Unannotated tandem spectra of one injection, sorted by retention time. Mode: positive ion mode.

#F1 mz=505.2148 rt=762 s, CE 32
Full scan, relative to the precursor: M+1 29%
# m/z (Th)	Relative intensity
445.157	100
427.147	94
154.932	75
136.922	69
172.943	61
186.959	50
204.970	28
329.181	19
347.188	18
409.137	18

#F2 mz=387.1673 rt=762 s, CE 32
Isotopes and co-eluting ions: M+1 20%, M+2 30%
# m/z (Th)	Relative intensity
387.164	100
239.055	19
189.006	12
168.041	10
174.044	10

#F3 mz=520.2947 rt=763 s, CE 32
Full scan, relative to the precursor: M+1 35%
# m/z (Th)	Relative intensity
506.282	100
488.264	89
201.933	63

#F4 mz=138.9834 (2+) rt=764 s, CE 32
# m/z (Th)	Relative intensity
159.704	100
90.031	98

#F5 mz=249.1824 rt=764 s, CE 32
# m/z (Th)	Relative intensity
55.001	100

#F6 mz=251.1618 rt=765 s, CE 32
# m/z (Th)	Relative intensity
251.165	100
98.984	91
173.011	27
206.980	25
161.011	18
236.990	17
188.969	13
84.959	12
174.993	11
143.001	9

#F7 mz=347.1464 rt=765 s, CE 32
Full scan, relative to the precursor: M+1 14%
# m/z (Th)	Relative intensity
233.073	100
188.918	98
333.134	83
333.851	61
315.831	60
303.160	56
145.017	49
280.952	44
104.047	42

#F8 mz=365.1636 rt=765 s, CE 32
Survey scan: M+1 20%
# m/z (Th)	Relative intensity
351.148	100
333.136	35
315.126	7
336.932	5

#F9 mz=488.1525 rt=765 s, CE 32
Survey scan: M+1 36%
# m/z (Th)	Relative intensity
456.489	100
222.110	96

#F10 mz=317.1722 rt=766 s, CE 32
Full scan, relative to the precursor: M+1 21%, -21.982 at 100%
# m/z (Th)	Relative intensity
317.172	100
79.287	1

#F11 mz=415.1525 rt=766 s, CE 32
# m/z (Th)	Relative intensity
142.938	100
369.119	65
387.132	33
383.139	16

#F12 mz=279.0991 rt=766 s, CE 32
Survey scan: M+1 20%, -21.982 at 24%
# m/z (Th)	Relative intensity
279.097	100
149.024	48
84.960	23
232.928	18
208.883	13
233.070	12
80.948	11
205.001	11
235.011	11
247.012	10

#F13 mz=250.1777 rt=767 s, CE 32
# m/z (Th)	Relative intensity
250.180	100
98.984	17
206.980	6
80.948	6
84.960	4
173.012	4
221.904	4
203.899	4
221.950	4
161.011	4

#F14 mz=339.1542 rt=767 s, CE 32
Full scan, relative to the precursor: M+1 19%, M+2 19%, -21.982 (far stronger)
# m/z (Th)	Relative intensity
339.151	100
322.952	11
202.875	11
220.883	9
218.870	8
310.934	8
304.942	7
201.864	3
311.052	3
51.918	3

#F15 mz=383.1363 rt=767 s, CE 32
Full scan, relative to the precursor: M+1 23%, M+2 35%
# m/z (Th)	Relative intensity
369.123	100
351.150	69
80.948	39
197.944	33

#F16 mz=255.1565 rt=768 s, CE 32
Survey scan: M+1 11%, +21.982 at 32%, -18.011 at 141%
# m/z (Th)	Relative intensity
84.960	100
255.160	98
222.995	44
213.011	43
208.978	34
241.004	28
194.999	21
226.982	21
196.920	19
240.938	18

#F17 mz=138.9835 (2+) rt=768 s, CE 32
# m/z (Th)	Relative intensity
130.982	100
62.627	71

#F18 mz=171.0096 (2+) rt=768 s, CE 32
# m/z (Th)	Relative intensity
157.018	100
110.957	61
108.941	53
89.071	18
95.933	16
74.931	16
156.964	11
128.987	9
72.045	9
78.930	8

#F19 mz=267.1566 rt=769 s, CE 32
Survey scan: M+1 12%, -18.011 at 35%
# m/z (Th)	Relative intensity
155.032	100
84.960	72
220.955	57
106.965	46
206.928	46
80.948	38
237.962	37

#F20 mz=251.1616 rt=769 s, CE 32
# m/z (Th)	Relative intensity
98.984	100
173.012	36
206.979	25
236.993	17
161.012	16
84.959	15
80.948	11
219.018	11
99.080	11
188.970	10

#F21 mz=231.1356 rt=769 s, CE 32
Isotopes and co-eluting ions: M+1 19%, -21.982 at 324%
# m/z (Th)	Relative intensity
231.134	100
217.034	64
84.960	34
199.024	33
201.027	24
185.095	23
187.010	23
184.952	21
203.017	17
105.033	15

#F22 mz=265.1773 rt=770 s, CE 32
# m/z (Th)	Relative intensity
220.995	100
227.951	69
84.959	61
251.006	50
232.996	49
202.986	47
237.910	42
146.975	31
236.957	27
72.937	25

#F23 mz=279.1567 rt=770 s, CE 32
# m/z (Th)	Relative intensity
149.023	100
279.157	72
84.960	45
235.012	30
232.928	26
217.001	24
80.948	21
265.023	17
205.004	17
250.849	17

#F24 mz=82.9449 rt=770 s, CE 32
# m/z (Th)	Relative intensity
55.055	100
56.050	49
82.945	18

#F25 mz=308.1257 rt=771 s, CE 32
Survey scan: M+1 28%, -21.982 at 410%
# m/z (Th)	Relative intensity
308.122	100
208.884	27
84.960	15
80.948	14
262.891	14
190.872	13
72.936	8
280.850	8
206.866	8
236.882	7

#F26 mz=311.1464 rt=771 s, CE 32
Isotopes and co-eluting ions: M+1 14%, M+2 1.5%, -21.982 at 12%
# m/z (Th)	Relative intensity
311.146	100
267.156	2

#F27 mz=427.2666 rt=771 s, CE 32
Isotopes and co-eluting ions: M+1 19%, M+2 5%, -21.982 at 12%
# m/z (Th)	Relative intensity
427.267	100
80.948	1

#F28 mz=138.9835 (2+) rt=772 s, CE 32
# m/z (Th)	Relative intensity
129.903	100
221.579	95
194.003	90
68.370	84

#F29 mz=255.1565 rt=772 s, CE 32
# m/z (Th)	Relative intensity
84.960	100
255.160	77
222.994	56
213.011	51
241.006	39
208.980	32
195.000	26
226.982	24
164.989	24
240.939	22

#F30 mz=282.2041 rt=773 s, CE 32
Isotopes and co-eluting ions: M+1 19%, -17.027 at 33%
# m/z (Th)	Relative intensity
250.178	100
84.960	7
253.880	5

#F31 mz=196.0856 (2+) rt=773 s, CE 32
# m/z (Th)	Relative intensity
149.961	100
105.935	67
131.949	32
117.935	29
89.940	17
163.977	14
72.937	10
71.929	9
118.943	8
167.972	8

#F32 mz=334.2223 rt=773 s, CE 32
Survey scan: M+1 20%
# m/z (Th)	Relative intensity
334.221	100
274.939	80
280.718	79
84.960	55

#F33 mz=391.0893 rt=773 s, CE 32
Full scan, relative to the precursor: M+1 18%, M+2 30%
# m/z (Th)	Relative intensity
149.024	100
143.001	50
170.995	39
187.026	31
173.012	24
161.011	21
158.995	17
116.984	17
277.094	15
167.034	14

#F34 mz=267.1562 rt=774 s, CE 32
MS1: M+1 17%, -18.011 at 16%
# m/z (Th)	Relative intensity
267.154	100
235.166	5
106.963	4
84.959	3
238.968	3
80.947	2
206.926	2
253.137	2
71.085	2
236.860	2

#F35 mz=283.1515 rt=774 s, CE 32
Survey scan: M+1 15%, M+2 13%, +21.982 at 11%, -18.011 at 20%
# m/z (Th)	Relative intensity
283.150	100
251.180	16
84.959	11
255.882	7
269.898	5
238.874	4
265.113	4
189.039	3
80.948	3
52.976	3

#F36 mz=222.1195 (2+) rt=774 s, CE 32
# m/z (Th)	Relative intensity
225.043	100
84.960	12
227.022	9
207.032	8
185.101	5
213.013	4
173.048	4

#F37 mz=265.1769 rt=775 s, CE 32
# m/z (Th)	Relative intensity
220.996	100
202.985	80
227.952	69
84.960	62
251.009	57
208.885	39
146.974	39
232.995	38
234.961	34
236.957	33

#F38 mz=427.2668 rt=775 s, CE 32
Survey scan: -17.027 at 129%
# m/z (Th)	Relative intensity
427.268	100
80.948	5
129.002	5
310.223	4

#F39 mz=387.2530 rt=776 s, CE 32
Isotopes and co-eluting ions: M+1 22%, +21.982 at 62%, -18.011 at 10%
# m/z (Th)	Relative intensity
369.243	100
351.232	54
245.153	28
227.142	23
333.222	18
199.149	14
261.186	12
123.081	12
125.097	12
311.203	11

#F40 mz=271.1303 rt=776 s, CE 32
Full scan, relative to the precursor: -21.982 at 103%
# m/z (Th)	Relative intensity
271.127	100
84.959	53
224.957	39
257.033	28
80.948	24
256.899	18
242.961	16
224.891	15
238.966	15
211.935	15

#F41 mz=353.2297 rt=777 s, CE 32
# m/z (Th)	Relative intensity
353.232	100
266.982	3
274.981	3
312.665	2

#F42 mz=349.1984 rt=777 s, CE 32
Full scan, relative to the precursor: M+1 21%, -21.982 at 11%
# m/z (Th)	Relative intensity
349.197	100
272.981	2
139.016	1

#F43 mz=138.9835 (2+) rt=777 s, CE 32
# m/z (Th)	Relative intensity
262.005	100
274.086	100
54.290	99
91.389	99

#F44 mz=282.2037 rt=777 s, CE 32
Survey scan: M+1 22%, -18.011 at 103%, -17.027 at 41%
# m/z (Th)	Relative intensity
250.178	100
84.959	8

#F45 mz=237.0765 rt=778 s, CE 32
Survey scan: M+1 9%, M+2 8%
# m/z (Th)	Relative intensity
224.065	100
99.080	18
208.070	16
197.929	15
224.963	14
195.912	12
73.046	12
226.078	12
84.960	11
205.988	11

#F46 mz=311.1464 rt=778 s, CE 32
# m/z (Th)	Relative intensity
311.149	100
296.920	27
208.887	25
218.870	20
84.961	16
80.949	14
284.879	13
297.139	12
236.881	10
241.043	10

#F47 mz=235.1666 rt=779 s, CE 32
# m/z (Th)	Relative intensity
189.044	100
207.053	87
84.960	84
163.029	80
206.928	77
203.057	72
140.895	62
106.964	59
57.070	57
158.906	50

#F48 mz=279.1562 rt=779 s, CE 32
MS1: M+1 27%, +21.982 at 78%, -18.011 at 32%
# m/z (Th)	Relative intensity
149.024	100
84.959	56
232.924	38
233.069	37
235.012	29
217.000	24
208.883	21
80.948	20
250.932	18
247.011	17

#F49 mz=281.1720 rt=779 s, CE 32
# m/z (Th)	Relative intensity
281.171	100
165.092	22
84.960	18
208.881	14
180.888	12
249.145	11
226.893	9
80.948	8
221.153	8
178.084	8

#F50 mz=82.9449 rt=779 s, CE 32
# m/z (Th)	Relative intensity
55.055	100
56.050	48

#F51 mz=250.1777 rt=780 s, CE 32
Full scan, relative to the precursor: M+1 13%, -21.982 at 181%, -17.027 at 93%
# m/z (Th)	Relative intensity
250.180	100
98.984	16
173.012	8
221.907	6
203.897	6
84.960	5
80.948	5
145.967	5
188.969	4
161.011	4

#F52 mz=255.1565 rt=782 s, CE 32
# m/z (Th)	Relative intensity
84.960	100
255.160	66
222.994	57
213.010	48
208.979	42
241.005	38
226.983	33
194.999	29
240.938	26
164.988	24

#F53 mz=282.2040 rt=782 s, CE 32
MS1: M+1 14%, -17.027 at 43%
# m/z (Th)	Relative intensity
250.178	100
253.880	6
84.959	6
184.074	4
250.237	3
255.071	3

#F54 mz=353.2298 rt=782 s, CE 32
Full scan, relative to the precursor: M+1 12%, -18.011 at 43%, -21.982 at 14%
# m/z (Th)	Relative intensity
353.231	100
274.981	1
80.948	1
123.845	1

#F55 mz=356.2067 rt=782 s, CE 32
# m/z (Th)	Relative intensity
356.201	100
86.096	24
162.114	11
134.118	10

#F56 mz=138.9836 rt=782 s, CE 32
# m/z (Th)	Relative intensity
51.078	100

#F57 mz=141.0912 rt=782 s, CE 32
# m/z (Th)	Relative intensity
127.035	100
113.019	68
95.008	17
96.963	16
116.966	9
80.945	8
130.982	8
82.947	6
76.928	6
98.942	6

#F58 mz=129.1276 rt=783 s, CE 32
# m/z (Th)	Relative intensity
115.015	100
127.035	20
113.019	16
97.004	8
84.044	4
96.938	4
95.008	4

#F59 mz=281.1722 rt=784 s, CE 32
# m/z (Th)	Relative intensity
281.168	100
165.091	26
84.960	24
249.187	17
180.890	14
80.948	13
265.018	11
208.885	10
226.890	9
267.085	9

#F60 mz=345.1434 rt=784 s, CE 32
# m/z (Th)	Relative intensity
296.954	100
120.966	58
278.943	48
285.137	39
314.964	36
202.875	34
218.869	24
313.171	24
80.948	16
299.160	16

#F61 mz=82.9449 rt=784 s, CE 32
# m/z (Th)	Relative intensity
55.055	100
56.050	47
82.945	15

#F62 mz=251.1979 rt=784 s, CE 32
# m/z (Th)	Relative intensity
98.984	100
173.011	51
149.024	38
206.982	35
161.011	31
188.967	18
84.960	17
219.018	16
218.978	16
236.994	15

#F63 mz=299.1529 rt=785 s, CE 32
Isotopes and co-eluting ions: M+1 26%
# m/z (Th)	Relative intensity
285.138	100
267.127	30
211.100	7
255.128	6
84.960	4
237.116	3
253.112	3

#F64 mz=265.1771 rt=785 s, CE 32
# m/z (Th)	Relative intensity
220.994	100
202.985	53
227.950	51
237.909	43
251.008	41
232.996	36
84.960	33
146.974	27
206.871	22
57.070	22

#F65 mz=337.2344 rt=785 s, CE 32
# m/z (Th)	Relative intensity
218.867	100
253.077	68
202.873	52
220.884	48
323.137	48
281.070	47
208.883	45
235.063	39
290.963	37
308.896	32

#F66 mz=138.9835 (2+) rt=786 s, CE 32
# m/z (Th)	Relative intensity
123.630	100

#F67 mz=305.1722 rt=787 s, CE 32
# m/z (Th)	Relative intensity
220.884	100
218.869	96
202.873	73
201.865	28
219.874	27
290.966	27
67.935	24
203.879	19
234.899	17
291.152	16

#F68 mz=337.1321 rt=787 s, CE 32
# m/z (Th)	Relative intensity
218.868	100
202.874	61
220.884	53
253.075	47
322.919	38
308.901	36
235.065	36
290.961	32
208.883	31
190.873	30

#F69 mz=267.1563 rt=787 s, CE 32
# m/z (Th)	Relative intensity
267.154	100
106.964	26
165.056	24
84.960	22
206.927	21
80.948	19
188.919	18
140.897	18
249.193	17
252.086	16

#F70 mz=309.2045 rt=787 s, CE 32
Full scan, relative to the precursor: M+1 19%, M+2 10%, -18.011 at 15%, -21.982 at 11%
# m/z (Th)	Relative intensity
296.912	100
80.948	86
208.884	75
60.081	59
284.886	59
253.865	54
84.960	52
190.874	45

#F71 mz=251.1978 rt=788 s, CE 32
# m/z (Th)	Relative intensity
149.023	100
177.055	19
98.984	6
173.010	4

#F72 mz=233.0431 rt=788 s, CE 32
# m/z (Th)	Relative intensity
201.045	100
173.049	79
155.038	28
219.029	25
84.960	21
205.010	14
191.059	14
100.991	10
99.080	10
189.017	9

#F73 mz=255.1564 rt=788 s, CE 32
# m/z (Th)	Relative intensity
84.960	100
213.010	50
222.995	45
208.978	39
241.005	38
226.984	27
194.998	26
164.989	23
240.939	22
139.073	16

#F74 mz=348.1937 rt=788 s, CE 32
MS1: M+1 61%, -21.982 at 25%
# m/z (Th)	Relative intensity
348.193	100
272.981	8
319.883	4
333.855	4
121.147	4

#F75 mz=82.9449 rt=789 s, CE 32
# m/z (Th)	Relative intensity
55.055	100
56.050	60
82.945	17

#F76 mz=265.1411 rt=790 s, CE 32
# m/z (Th)	Relative intensity
220.997	100
202.985	84
84.959	59
208.885	55
251.008	52
232.999	49
227.952	42
237.910	40
146.975	38
250.898	34

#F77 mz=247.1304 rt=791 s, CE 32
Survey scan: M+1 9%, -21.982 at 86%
# m/z (Th)	Relative intensity
219.027	100
233.042	89
189.017	51
171.006	41
201.014	37
203.034	32
84.960	29
215.034	28
232.928	27
184.913	26

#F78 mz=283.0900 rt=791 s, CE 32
# m/z (Th)	Relative intensity
206.091	100
174.102	99
251.164	86
66.008	86
84.960	59
201.056	59
173.094	36
265.177	35
255.884	22
269.892	21

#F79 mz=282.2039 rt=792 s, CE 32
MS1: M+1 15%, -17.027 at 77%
# m/z (Th)	Relative intensity
250.178	100
253.880	7
84.959	6
66.007	5
174.101	5
80.947	5
250.238	4
206.093	4
90.948	3

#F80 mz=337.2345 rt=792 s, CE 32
# m/z (Th)	Relative intensity
218.868	100
220.883	60
202.873	49
208.883	42
322.921	41
308.901	37
308.969	36
290.959	27
258.864	27
319.240	23

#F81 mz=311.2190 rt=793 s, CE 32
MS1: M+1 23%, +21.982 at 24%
# m/z (Th)	Relative intensity
311.220	100
296.917	5
84.959	4
208.885	3
284.878	3
251.095	2
218.867	2
80.948	2
146.974	2
167.854	2

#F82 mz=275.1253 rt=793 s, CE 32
# m/z (Th)	Relative intensity
84.960	100
260.901	35
222.884	30
246.854	28
220.877	27
219.100	27
57.070	26
229.074	24
80.947	24
206.890	24

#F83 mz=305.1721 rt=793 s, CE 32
# m/z (Th)	Relative intensity
220.883	100
218.869	93
202.872	56
219.873	30
201.864	28
290.965	23
203.879	21
234.898	17
67.935	16
276.852	15

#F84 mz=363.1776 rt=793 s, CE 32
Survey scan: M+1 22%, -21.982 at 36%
# m/z (Th)	Relative intensity
363.174	100
331.144	13
303.147	4
80.948	3
218.870	3

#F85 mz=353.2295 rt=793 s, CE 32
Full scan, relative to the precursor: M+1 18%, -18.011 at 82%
# m/z (Th)	Relative intensity
353.232	100
80.948	4
112.568	3
63.513	3
94.534	3
76.611	3
50.524	2
54.589	2
62.152	2

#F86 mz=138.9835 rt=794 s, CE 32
# m/z (Th)	Relative intensity
116.865	100

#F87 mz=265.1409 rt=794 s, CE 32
# m/z (Th)	Relative intensity
251.096	100
233.084	27
56.965	9
220.995	7
84.959	5
202.984	4
227.951	4
71.952	3
232.997	3
237.910	3

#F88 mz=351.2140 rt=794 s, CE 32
# m/z (Th)	Relative intensity
351.215	100
322.957	19
218.868	19
202.873	18
220.883	17
304.945	16
274.981	9
336.933	7
139.015	5
203.877	5

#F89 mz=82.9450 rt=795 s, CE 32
# m/z (Th)	Relative intensity
55.055	100
56.050	43

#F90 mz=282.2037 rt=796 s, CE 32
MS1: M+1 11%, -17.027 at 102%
# m/z (Th)	Relative intensity
250.178	100
218.058	13
160.990	8
84.960	7
161.991	6
180.006	6
80.948	4
219.051	4
176.007	4

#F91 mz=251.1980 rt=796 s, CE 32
# m/z (Th)	Relative intensity
98.984	100
173.011	58
161.011	44
149.024	40
206.979	38
80.947	22
99.080	20
236.990	19
191.060	18
191.021	17

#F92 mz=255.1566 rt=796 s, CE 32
# m/z (Th)	Relative intensity
84.960	100
222.995	51
213.010	48
208.979	41
241.004	38
194.999	27
164.990	26
226.982	25
139.073	22
183.000	14

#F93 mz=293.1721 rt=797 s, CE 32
# m/z (Th)	Relative intensity
233.106	100
215.096	52
197.085	15
251.117	15
247.121	9
220.883	4
229.112	3

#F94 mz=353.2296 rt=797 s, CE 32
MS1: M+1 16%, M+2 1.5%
# m/z (Th)	Relative intensity
353.229	100
353.432	1
353.024	1

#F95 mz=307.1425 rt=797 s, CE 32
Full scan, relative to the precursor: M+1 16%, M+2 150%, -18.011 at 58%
# m/z (Th)	Relative intensity
233.106	100
215.096	56
261.100	26
197.086	19
84.960	12
251.118	10
243.090	9
293.092	8
262.084	7
247.125	7

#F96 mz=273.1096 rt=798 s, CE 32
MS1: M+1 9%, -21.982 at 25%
# m/z (Th)	Relative intensity
220.884	100
273.108	87
218.868	70
202.873	43
219.875	42
67.935	28
201.865	26
51.940	24
203.880	23
258.903	19

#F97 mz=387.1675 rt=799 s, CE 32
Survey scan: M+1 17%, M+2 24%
# m/z (Th)	Relative intensity
387.166	100
281.047	5
174.990	4
189.006	4
385.155	3
239.057	3
185.011	3
369.189	3
121.065	3
170.994	3

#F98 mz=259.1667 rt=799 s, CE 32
# m/z (Th)	Relative intensity
212.946	100
259.163	97
84.960	76
245.050	59
203.938	44
230.959	43
213.961	41
185.928	41
215.039	38
168.925	36

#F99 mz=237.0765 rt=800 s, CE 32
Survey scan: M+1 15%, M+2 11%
# m/z (Th)	Relative intensity
224.064	100
208.070	23
99.080	21
197.928	17
73.047	17
223.939	14
179.918	13
224.967	12
84.959	12
196.921	11

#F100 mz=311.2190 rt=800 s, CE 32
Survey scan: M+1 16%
# m/z (Th)	Relative intensity
311.219	100
279.211	1

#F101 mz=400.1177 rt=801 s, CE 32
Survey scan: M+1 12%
# m/z (Th)	Relative intensity
266.095	100
55.935	85
368.085	70
308.044	60
245.012	58
386.097	45
72.936	41
80.948	40
302.806	37
381.299	36

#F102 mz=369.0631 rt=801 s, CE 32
# m/z (Th)	Relative intensity
309.043	100
277.092	21
239.095	18
265.054	16
281.049	14
295.060	13
337.119	11
165.128	11
241.074	10
72.938	8

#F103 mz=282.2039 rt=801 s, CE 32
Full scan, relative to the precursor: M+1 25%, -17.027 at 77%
# m/z (Th)	Relative intensity
209.117	100
250.178	82
223.134	23
251.129	19
253.881	7
209.162	5
84.960	5
183.999	5

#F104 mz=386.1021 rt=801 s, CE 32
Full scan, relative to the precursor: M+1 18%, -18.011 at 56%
# m/z (Th)	Relative intensity
282.113	100
80.947	60
250.065	49
98.003	36

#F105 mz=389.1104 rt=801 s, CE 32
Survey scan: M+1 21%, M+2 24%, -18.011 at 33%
# m/z (Th)	Relative intensity
281.069	100
271.097	89
345.173	64
72.931	61

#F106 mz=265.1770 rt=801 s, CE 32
# m/z (Th)	Relative intensity
223.133	100
251.095	74
220.996	18
233.085	16
202.986	14
227.953	12
208.883	10
251.005	10
146.975	8
84.960	8

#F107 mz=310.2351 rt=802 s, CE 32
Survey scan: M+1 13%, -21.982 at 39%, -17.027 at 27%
# m/z (Th)	Relative intensity
278.209	100
310.233	66
84.960	11
296.915	9
80.948	6
99.080	5
72.937	5
96.937	4

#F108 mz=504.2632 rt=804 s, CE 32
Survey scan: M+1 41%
# m/z (Th)	Relative intensity
504.263	100
486.252	12
217.036	6
80.947	5
160.162	5
354.694	5
169.981	5
302.810	5
87.007	4

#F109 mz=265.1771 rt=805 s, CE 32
# m/z (Th)	Relative intensity
265.180	100
220.998	10
227.953	8
146.976	7
232.999	7
202.987	7
251.097	6
84.959	6
251.008	5
234.961	4

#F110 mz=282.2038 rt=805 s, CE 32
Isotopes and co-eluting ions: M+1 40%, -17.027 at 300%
# m/z (Th)	Relative intensity
250.179	100
253.881	8
200.200	5
84.959	5
267.940	5
258.894	5
80.880	5

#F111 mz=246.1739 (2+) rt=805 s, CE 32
# m/z (Th)	Relative intensity
183.912	100
217.954	49
175.064	38
199.943	34
213.959	32
135.117	23
157.055	22
201.922	21
231.968	21
203.940	16

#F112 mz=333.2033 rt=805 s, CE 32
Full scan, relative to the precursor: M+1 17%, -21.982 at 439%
# m/z (Th)	Relative intensity
301.125	100
135.116	79
319.138	73
218.868	57
175.065	38
191.177	31
255.130	27
107.086	24
283.114	21
220.882	21

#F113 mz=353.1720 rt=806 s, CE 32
# m/z (Th)	Relative intensity
297.112	100
266.980	38
335.206	33
80.948	29
300.922	26

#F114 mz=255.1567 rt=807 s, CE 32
# m/z (Th)	Relative intensity
84.960	100
222.994	51
213.010	47
208.979	42
241.006	42
255.156	34
195.000	29
226.984	27
164.988	22
240.940	17

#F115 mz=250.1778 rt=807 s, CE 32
# m/z (Th)	Relative intensity
250.181	100
80.948	8
98.984	7
161.010	7
173.010	6
145.967	6
219.068	5
172.115	5
221.908	4
82.944	4

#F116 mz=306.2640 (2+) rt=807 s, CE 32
# m/z (Th)	Relative intensity
161.133	100
73.065	63
221.882	36
219.872	31
220.883	23
203.875	23
309.978	21
145.123	20
202.873	16
80.948	14

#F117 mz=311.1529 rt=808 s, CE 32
# m/z (Th)	Relative intensity
161.132	100
265.054	85
221.064	59
263.037	56
296.920	42
84.960	32
251.101	22
146.975	21
284.876	21
206.869	21

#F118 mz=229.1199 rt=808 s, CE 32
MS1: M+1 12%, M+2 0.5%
# m/z (Th)	Relative intensity
229.119	100
196.958	7
182.940	7
109.102	5
95.086	5
136.953	4
169.923	3
67.054	3

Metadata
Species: Homo sapiens
Instrument: Thermo Q Exactive HF-X Orbitrap
Material: NIST SRM 1950 blood plasma
Run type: standard
This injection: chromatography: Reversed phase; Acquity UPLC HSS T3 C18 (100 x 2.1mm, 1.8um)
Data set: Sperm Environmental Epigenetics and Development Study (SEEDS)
